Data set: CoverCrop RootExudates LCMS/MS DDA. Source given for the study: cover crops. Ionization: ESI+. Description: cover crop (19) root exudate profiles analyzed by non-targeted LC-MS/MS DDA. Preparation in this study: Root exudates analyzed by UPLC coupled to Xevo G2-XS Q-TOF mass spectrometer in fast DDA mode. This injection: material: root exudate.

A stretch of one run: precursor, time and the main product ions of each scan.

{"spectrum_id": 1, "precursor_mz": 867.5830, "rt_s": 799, "peak_list": [[173.115, 4], [175.131, 3], [310.199, 3], [313.274, 3], [329.164, 3], [445.282, 2], [448.304, 4], [581.699, 4], [595.534, 4], [696.326, 3], [708.458, 2], [766.424, 5], [818.930, 2], [825.830, 2], [826.919, 2], [851.694, 2], [867.577, 100]]}

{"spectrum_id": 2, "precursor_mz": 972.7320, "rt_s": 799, "peak_list": [[134.096, 1], [144.908, 3], [206.893, 1], [214.138, 1], [227.204, 31], [228.196, 1], [228.213, 1], [229.216, 1], [251.153, 1], [266.154, 1], [315.245, 1], [336.139, 1], [359.279, 2], [470.308, 1], [552.407, 1], [579.428, 1], [602.009, 2], [637.780, 1], [955.713, 3], [955.741, 1], [972.723, 100]]}

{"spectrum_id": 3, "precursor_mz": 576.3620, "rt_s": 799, "peak_list": [[74.086, 50], [151.144, 83], [193.963, 48], [277.229, 52], [306.140, 43], [320.269, 67], [321.234, 100], [327.139, 43], [332.203, 48], [393.324, 48], [423.748, 52], [426.478, 52], [431.378, 50], [469.393, 45], [486.321, 45], [505.349, 74]]}

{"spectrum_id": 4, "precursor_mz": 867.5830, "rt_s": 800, "peak_list": [[211.206, 3], [338.278, 8], [419.305, 5], [421.364, 3], [431.305, 4], [507.363, 3], [625.218, 4], [703.339, 4], [754.344, 3], [777.533, 4], [806.576, 4], [826.991, 6], [867.585, 100]]}

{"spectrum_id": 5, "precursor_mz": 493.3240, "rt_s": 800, "peak_list": [[277.104, 5], [327.253, 100], [328.252, 13], [328.270, 9], [349.236, 11], [351.177, 5], [368.276, 5], [391.980, 5], [393.260, 5], [412.277, 5], [476.229, 7], [493.318, 14]]}

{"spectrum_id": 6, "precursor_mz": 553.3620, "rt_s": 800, "peak_list": [[121.105, 42], [133.081, 30], [149.139, 30], [150.066, 24], [157.089, 100], [173.127, 26], [238.088, 54], [254.190, 34], [254.252, 35], [304.200, 31], [312.187, 27], [361.142, 24], [379.233, 49], [388.362, 28], [397.273, 24], [467.729, 58], [470.414, 34], [489.126, 31], [513.217, 38], [513.409, 24], [549.366, 30]]}

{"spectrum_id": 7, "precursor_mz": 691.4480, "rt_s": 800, "peak_list": [[145.074, 41], [217.198, 44], [361.199, 44], [369.204, 33], [410.318, 35], [431.124, 81], [473.396, 35], [498.188, 33], [555.327, 39], [592.797, 33], [593.613, 43], [643.382, 33], [657.445, 100], [663.407, 37], [663.442, 35], [673.458, 72], [681.261, 35]]}

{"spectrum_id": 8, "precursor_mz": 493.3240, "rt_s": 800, "peak_list": [[57.073, 6], [73.046, 5], [127.111, 7], [160.079, 5], [238.141, 6], [248.243, 12], [270.104, 5], [289.221, 7], [327.256, 100], [327.269, 22], [328.253, 12], [328.264, 14], [347.995, 7], [349.245, 18], [350.240, 6], [377.310, 7], [393.242, 21], [408.277, 9], [435.253, 6], [447.277, 23], [452.316, 7]]}

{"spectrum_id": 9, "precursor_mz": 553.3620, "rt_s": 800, "peak_list": [[80.951, 69], [89.070, 91], [115.079, 34], [133.081, 26], [349.116, 39], [407.323, 30], [428.251, 29], [460.175, 26], [512.294, 26], [513.388, 29], [513.410, 100], [546.286, 33]]}

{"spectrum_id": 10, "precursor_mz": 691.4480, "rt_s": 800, "peak_list": [[99.082, 53], [313.191, 50], [389.245, 76], [474.367, 50], [491.076, 58], [505.358, 55], [527.211, 92], [550.022, 50], [593.597, 53], [610.933, 100], [617.453, 66], [642.408, 87], [673.664, 53], [685.415, 47]]}

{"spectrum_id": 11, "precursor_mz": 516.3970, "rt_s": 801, "peak_list": [[146.043, 33], [293.203, 47], [315.069, 35], [363.176, 38], [365.167, 35], [387.326, 36], [406.170, 73], [419.249, 44], [425.419, 49], [441.431, 35], [453.318, 42], [459.380, 35], [474.407, 100], [514.714, 55]]}

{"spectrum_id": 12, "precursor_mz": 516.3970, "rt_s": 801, "peak_list": [[99.040, 49], [110.101, 54], [186.077, 54], [189.051, 57], [231.177, 78], [288.146, 51], [288.225, 54], [295.167, 49], [310.949, 54], [327.253, 84], [348.343, 54], [363.168, 78], [393.074, 54], [475.304, 100], [475.396, 62], [476.426, 54], [500.380, 65], [516.399, 49]]}

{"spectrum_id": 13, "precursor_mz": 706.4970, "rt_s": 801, "peak_list": [[87.044, 8], [115.071, 10], [117.090, 48], [136.111, 8], [137.120, 30], [221.174, 9], [231.166, 30], [252.130, 9], [295.148, 7], [323.069, 7], [353.105, 8], [412.196, 9], [422.290, 9], [425.310, 7], [429.262, 8], [459.255, 8], [464.375, 7], [467.400, 11], [534.410, 9], [549.311, 9], [587.434, 8], [641.398, 8], [661.398, 7], [663.497, 21], [670.270, 10], [678.439, 7], [688.404, 8], [706.497, 100]]}

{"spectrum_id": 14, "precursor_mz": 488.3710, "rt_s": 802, "peak_list": [[57.071, 19], [78.979, 5], [89.063, 6], [116.994, 7], [127.107, 6], [145.107, 10], [200.153, 6], [201.160, 6], [273.105, 5], [274.175, 5], [298.020, 7], [306.172, 8], [322.266, 6], [327.256, 91], [328.259, 22], [342.026, 5], [351.241, 5], [371.338, 6], [386.286, 5], [416.241, 14], [444.213, 5], [444.316, 5], [448.363, 6], [448.392, 5], [470.478, 5], [480.181, 7], [488.367, 100]]}

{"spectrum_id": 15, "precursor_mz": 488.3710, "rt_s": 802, "peak_list": [[57.069, 6], [173.057, 4], [215.137, 5], [223.096, 5], [265.042, 5], [313.210, 5], [327.252, 33], [327.266, 17], [328.254, 8], [340.736, 5], [377.207, 5], [403.253, 4], [447.361, 4], [448.336, 4], [488.366, 100]]}

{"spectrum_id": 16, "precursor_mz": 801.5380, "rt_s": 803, "peak_list": [[115.084, 2], [128.068, 2], [363.240, 3], [403.233, 3], [438.078, 2], [465.357, 4], [525.363, 3], [561.173, 2], [586.308, 3], [588.441, 3], [624.430, 3], [633.280, 5], [666.105, 4], [709.237, 2], [716.611, 3], [720.971, 3], [744.359, 2], [767.568, 7], [782.058, 5], [782.475, 4], [793.917, 2], [801.542, 100]]}

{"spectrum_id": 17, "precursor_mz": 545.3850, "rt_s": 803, "peak_list": [[89.057, 42], [133.089, 86], [175.099, 46], [259.082, 49], [259.200, 35], [287.194, 100], [308.999, 35], [321.105, 39], [401.120, 40], [420.324, 32], [472.301, 33], [487.170, 63], [503.006, 77], [527.508, 74], [528.505, 33]]}

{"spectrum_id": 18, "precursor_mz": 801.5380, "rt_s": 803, "peak_list": [[195.127, 3], [327.242, 3], [409.266, 3], [548.289, 10], [551.753, 4], [571.162, 3], [630.437, 4], [657.058, 4], [737.361, 3], [758.454, 3], [758.970, 3], [783.586, 3], [801.544, 100]]}

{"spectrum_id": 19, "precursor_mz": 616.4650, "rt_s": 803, "peak_list": [[81.070, 7], [111.046, 15], [117.089, 6], [153.118, 7], [157.126, 20], [185.120, 16], [202.112, 6], [270.104, 6], [306.071, 7], [327.204, 7], [327.253, 100], [327.266, 88], [328.174, 7], [328.246, 6], [328.257, 6], [329.251, 6], [341.028, 7], [361.219, 10], [369.991, 7], [374.244, 7], [411.337, 10], [455.337, 7], [457.354, 10], [505.399, 6], [529.381, 15], [616.472, 6]]}

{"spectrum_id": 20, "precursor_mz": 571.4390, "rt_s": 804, "peak_list": [[89.063, 21], [104.109, 21], [109.068, 24], [123.118, 21], [133.096, 100], [245.249, 24], [247.091, 22], [293.216, 21], [328.205, 33], [372.232, 21], [411.173, 23], [447.285, 26], [448.905, 23], [486.241, 21], [530.462, 29], [567.763, 24]]}

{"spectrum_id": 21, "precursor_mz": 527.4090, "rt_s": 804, "peak_list": [[89.057, 100], [133.085, 44], [133.090, 81], [144.077, 40], [178.117, 40], [264.112, 67], [309.170, 78], [311.257, 60], [353.273, 56], [368.101, 51], [401.292, 42], [438.422, 67], [471.261, 42], [482.285, 40], [509.428, 42]]}

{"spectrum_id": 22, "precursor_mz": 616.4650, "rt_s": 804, "peak_list": [[81.036, 4], [111.051, 6], [127.150, 3], [129.054, 3], [130.056, 3], [130.063, 7], [134.086, 3], [135.089, 5], [166.871, 7], [183.092, 3], [186.120, 3], [248.179, 3], [249.127, 3], [255.198, 4], [255.214, 9], [327.245, 37], [327.256, 100], [327.268, 37], [328.255, 24], [331.177, 4], [399.269, 3], [402.987, 3], [412.358, 3], [439.381, 4], [453.370, 4], [468.676, 5], [514.349, 3], [575.959, 4]]}

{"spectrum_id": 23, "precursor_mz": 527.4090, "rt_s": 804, "peak_list": [[134.084, 28], [139.049, 24], [149.133, 41], [223.873, 28], [243.139, 33], [344.158, 100], [365.386, 28], [418.037, 29], [510.323, 24]]}

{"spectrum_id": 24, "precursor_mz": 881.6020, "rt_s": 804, "peak_list": [[117.093, 4], [118.084, 4], [139.150, 7], [173.116, 3], [223.174, 8], [293.095, 3], [369.278, 4], [503.100, 4], [529.655, 4], [551.352, 3], [560.274, 4], [598.487, 9], [644.961, 3], [702.206, 3], [766.343, 3], [819.591, 4], [831.038, 6], [864.598, 3], [881.601, 100]]}

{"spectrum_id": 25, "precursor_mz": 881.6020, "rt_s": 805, "peak_list": [[157.101, 5], [227.203, 3], [289.210, 8], [443.176, 4], [526.464, 3], [609.263, 3], [688.933, 3], [711.153, 3], [754.203, 3], [798.857, 3], [804.910, 3], [837.025, 4], [837.646, 6], [845.510, 6], [865.653, 4], [872.590, 7], [881.600, 100]]}

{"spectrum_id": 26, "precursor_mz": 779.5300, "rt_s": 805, "peak_list": [[117.093, 48], [299.260, 57], [307.160, 55], [323.010, 55], [380.254, 50], [403.219, 41], [463.079, 55], [511.397, 45], [524.372, 100], [621.415, 73], [633.472, 57], [739.488, 43]]}

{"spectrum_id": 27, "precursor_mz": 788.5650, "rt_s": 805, "peak_list": [[168.127, 4], [175.141, 3], [206.138, 3], [278.170, 3], [312.212, 4], [348.946, 3], [389.306, 3], [409.361, 5], [416.320, 4], [453.351, 3], [491.195, 4], [566.750, 3], [600.449, 5], [614.499, 4], [673.512, 3], [682.488, 3], [746.545, 3], [788.571, 100]]}

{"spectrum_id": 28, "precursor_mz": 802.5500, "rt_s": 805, "peak_list": [[87.047, 4], [308.258, 3], [342.341, 4], [389.218, 4], [413.107, 3], [417.277, 4], [455.521, 5], [472.017, 3], [476.455, 3], [570.423, 6], [575.226, 3], [596.407, 7], [609.378, 5], [758.571, 5], [767.563, 3], [785.641, 4], [799.878, 3], [802.547, 100]]}

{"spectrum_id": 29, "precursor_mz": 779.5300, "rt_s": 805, "peak_list": [[182.119, 4], [195.139, 7], [218.044, 7], [251.249, 4], [297.111, 4], [331.071, 4], [373.114, 4], [415.420, 6], [416.312, 6], [423.284, 5], [550.442, 4], [560.114, 5], [607.540, 4], [728.433, 4], [734.567, 7], [744.397, 4], [751.521, 6], [762.776, 4], [777.984, 4], [779.534, 100]]}

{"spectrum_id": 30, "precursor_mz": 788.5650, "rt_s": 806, "peak_list": [[115.107, 26], [131.086, 54], [176.140, 31], [273.224, 76], [278.173, 27], [281.046, 74], [286.249, 67], [289.192, 29], [291.213, 36], [354.251, 26], [416.340, 100], [459.262, 40], [473.360, 27], [489.119, 41], [504.280, 26], [585.368, 26], [598.429, 31], [611.487, 26], [649.371, 43], [731.453, 36]]}

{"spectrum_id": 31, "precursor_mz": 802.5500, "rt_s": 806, "peak_list": [[185.108, 2], [322.167, 2], [367.208, 6], [370.196, 4], [415.018, 3], [447.133, 3], [544.388, 4], [786.890, 2], [802.553, 100]]}

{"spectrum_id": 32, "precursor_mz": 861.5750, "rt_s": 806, "peak_list": [[255.217, 8], [396.207, 10], [441.315, 8], [442.312, 8], [443.294, 6], [443.313, 11], [463.158, 6], [485.311, 7], [597.424, 8], [635.348, 16], [693.352, 15], [713.422, 6], [718.527, 8], [775.503, 8], [813.619, 8], [817.436, 7], [820.577, 6], [844.609, 8], [848.176, 8], [861.587, 100]]}

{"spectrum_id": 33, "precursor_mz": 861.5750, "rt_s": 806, "peak_list": [[246.044, 4], [249.181, 7], [322.220, 4], [338.097, 4], [347.242, 3], [441.305, 4], [586.450, 4], [607.367, 4], [649.803, 4], [664.771, 4], [708.426, 4], [721.434, 4], [781.005, 5], [840.821, 5], [861.580, 100]]}

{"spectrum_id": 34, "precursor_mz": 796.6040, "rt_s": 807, "peak_list": [[195.165, 3], [227.202, 100], [227.213, 27], [228.208, 8], [360.289, 2], [756.279, 2], [768.475, 4], [769.498, 2], [779.851, 6], [796.608, 49]]}

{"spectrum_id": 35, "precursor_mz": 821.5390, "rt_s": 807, "peak_list": [[227.209, 2], [407.806, 2], [503.323, 2], [566.388, 1], [581.621, 2], [729.502, 1], [779.004, 2], [779.544, 2], [780.040, 3], [780.542, 2], [793.625, 2], [804.052, 2], [821.539, 100]]}

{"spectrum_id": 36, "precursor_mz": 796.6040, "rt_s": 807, "peak_list": [[227.202, 100], [228.203, 4], [228.215, 3]]}

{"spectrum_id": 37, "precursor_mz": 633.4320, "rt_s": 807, "peak_list": [[74.096, 31], [117.091, 41], [139.169, 31], [256.219, 30], [310.211, 31], [361.213, 34], [406.340, 36], [409.280, 34], [500.287, 33], [551.962, 100], [583.382, 31], [596.887, 36], [599.476, 34], [617.381, 48]]}

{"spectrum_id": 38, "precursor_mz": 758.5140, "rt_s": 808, "peak_list": [[163.074, 2], [269.191, 3], [281.057, 2], [321.261, 2], [355.067, 2], [465.347, 2], [473.181, 3], [474.517, 2], [555.327, 2], [599.933, 2], [625.106, 3], [633.306, 4], [634.455, 2], [635.511, 2], [657.298, 3], [685.345, 2], [701.720, 2], [716.464, 2], [732.479, 9], [758.520, 100]]}

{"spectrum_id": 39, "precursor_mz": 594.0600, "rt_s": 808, "peak_list": [[95.087, 21], [208.109, 23], [208.184, 24], [246.145, 26], [310.332, 24], [311.301, 25], [408.256, 24], [448.284, 24], [450.146, 24], [553.362, 100], [553.387, 60], [567.351, 33]]}

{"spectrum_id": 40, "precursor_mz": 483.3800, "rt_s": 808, "peak_list": [[89.066, 45], [240.154, 13], [279.031, 21], [315.171, 22], [317.170, 18], [352.315, 19], [424.093, 20], [425.366, 34], [441.148, 24], [442.287, 45], [442.303, 100], [442.327, 13], [483.382, 85]]}

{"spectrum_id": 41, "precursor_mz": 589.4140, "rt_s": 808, "peak_list": [[113.101, 44], [194.083, 46], [221.142, 68], [321.251, 98], [337.280, 44], [361.222, 100], [388.945, 83], [397.203, 44], [421.340, 49], [432.322, 46], [463.276, 59], [493.333, 49]]}

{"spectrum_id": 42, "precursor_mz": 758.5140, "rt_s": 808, "peak_list": [[281.047, 5], [380.358, 10], [431.105, 5], [441.269, 6], [502.307, 7], [582.543, 5], [637.966, 5], [651.468, 5], [657.295, 6], [713.122, 5], [743.009, 5], [758.509, 100]]}

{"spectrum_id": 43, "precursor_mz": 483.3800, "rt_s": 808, "peak_list": [[89.059, 29], [89.069, 46], [111.116, 30], [133.097, 48], [139.156, 44], [159.116, 43], [177.110, 35], [177.121, 41], [198.990, 32], [245.248, 29], [262.232, 56], [283.177, 30], [442.287, 100], [442.299, 99], [443.293, 48], [444.289, 32]]}

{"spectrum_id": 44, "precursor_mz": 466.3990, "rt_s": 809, "peak_list": [[83.048, 3], [100.075, 4], [100.121, 5], [101.059, 3], [111.044, 6], [128.069, 34], [128.075, 20], [133.088, 3], [147.973, 3], [180.066, 3], [182.152, 26], [184.960, 4], [210.149, 100], [210.170, 3], [211.151, 4], [211.158, 4], [223.110, 3], [285.027, 3], [306.147, 3], [366.280, 5], [397.165, 3], [426.208, 4], [426.327, 3], [459.519, 4], [466.400, 6]]}

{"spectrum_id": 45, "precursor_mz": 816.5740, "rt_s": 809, "peak_list": [[111.047, 13], [111.123, 23], [277.253, 14], [327.240, 30], [327.256, 27], [327.264, 51], [328.261, 28], [401.214, 16], [401.231, 30], [402.221, 21], [452.338, 15], [527.081, 13], [527.360, 100], [528.355, 48], [545.368, 13], [590.467, 14], [647.416, 54], [771.534, 14], [784.592, 20], [799.544, 19], [808.564, 14], [816.564, 46]]}

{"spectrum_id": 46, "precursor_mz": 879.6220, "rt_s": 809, "peak_list": [[115.076, 57], [117.092, 21], [133.091, 26], [173.127, 39], [177.072, 21], [231.155, 21], [235.150, 24], [243.156, 27], [244.164, 21], [272.182, 34], [272.192, 100], [339.223, 18], [359.246, 23], [359.738, 21], [368.252, 19], [445.353, 26], [485.306, 21], [542.381, 18], [601.391, 32], [612.482, 21], [679.463, 21], [681.477, 27], [712.411, 26], [724.996, 22], [797.579, 21], [817.525, 21], [835.056, 19], [879.613, 27]]}

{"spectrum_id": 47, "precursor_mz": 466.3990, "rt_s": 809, "peak_list": [[83.083, 4], [89.057, 4], [94.076, 5], [100.075, 13], [100.116, 8], [101.053, 10], [111.037, 8], [111.043, 15], [111.055, 12], [128.069, 50], [128.077, 14], [129.054, 6], [139.152, 7], [182.154, 31], [195.171, 5], [201.067, 5], [210.149, 100], [211.159, 5], [245.232, 8], [256.107, 5], [287.090, 5], [308.246, 4], [327.337, 5], [339.053, 6], [343.251, 7], [397.158, 6], [425.327, 6], [440.347, 5]]}

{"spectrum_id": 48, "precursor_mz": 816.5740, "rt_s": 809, "peak_list": [[100.118, 11], [101.021, 5], [101.095, 5], [175.102, 5], [195.910, 5], [255.195, 6], [269.182, 5], [277.199, 5], [283.046, 9], [310.293, 5], [327.254, 100], [328.264, 22], [334.224, 6], [335.341, 5], [356.071, 6], [399.381, 5], [402.209, 5], [455.313, 5], [517.449, 5], [527.341, 15], [527.359, 62], [528.366, 28], [545.363, 7], [655.420, 8], [681.670, 6], [704.482, 7], [777.001, 9], [799.562, 9]]}

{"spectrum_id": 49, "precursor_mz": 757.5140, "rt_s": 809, "peak_list": [[503.130, 1], [553.501, 1], [617.234, 1], [726.925, 1], [757.525, 100]]}

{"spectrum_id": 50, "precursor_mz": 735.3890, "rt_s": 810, "peak_list": [[91.056, 3], [108.084, 2], [109.089, 2], [117.088, 2], [117.094, 2], [313.214, 8], [451.274, 3], [459.390, 2], [545.525, 3], [575.058, 2], [650.165, 3], [690.154, 5], [732.226, 2], [735.396, 100]]}

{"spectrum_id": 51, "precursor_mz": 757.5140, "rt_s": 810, "peak_list": [[175.139, 100]]}
